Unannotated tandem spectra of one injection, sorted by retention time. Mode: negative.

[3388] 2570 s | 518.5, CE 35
509.3:999 471.9:552 468.0:516 475.0:463 501.1:440 472.6:420 243.3:404 428.2:332 456.8:288 454.6:275

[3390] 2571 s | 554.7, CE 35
480.8:999 510.9:374 498.4:325 508.4:291 509.2:264 407.1:181 430.3:156 471.0:139 532.6:134 550.7:122

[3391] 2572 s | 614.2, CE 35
552.7:999 543.1:774 517.9:751 595.9:744 547.1:603 554.0:515 524.4:476 568.0:442 590.5:379 550.5:371

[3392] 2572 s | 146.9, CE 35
102.9:999

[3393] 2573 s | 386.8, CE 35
340.9:999 340.1:234 342.0:183 350.1:161 297.1:156 368.4:118 326.5:107 305.6:103 352.9:87 360.9:81

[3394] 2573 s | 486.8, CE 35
469.1:999 440.8:601 440.0:380 468.0:310 478.1:224 451.4:184 450.0:173 442.2:171 447.2:159 479.0:145

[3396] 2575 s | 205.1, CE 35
187.0:999

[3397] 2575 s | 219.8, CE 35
201.1:999 201.9:483 176.0:50 175.3:49 202.9:46

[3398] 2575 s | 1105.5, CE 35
1086.1:999 1084.8:615 1105.5:326 1048.4:61

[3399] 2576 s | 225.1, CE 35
207.1:999 180.9:45

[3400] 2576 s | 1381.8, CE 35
1363.9:999 1203.3:268

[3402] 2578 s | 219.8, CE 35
201.1:999 202.0:389 219.9:45 175.0:43

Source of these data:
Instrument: LTQ-FT (Thermo Fisher Scientific)
Run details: blank injection
Title: LC-MS analysis of parsley
Accession: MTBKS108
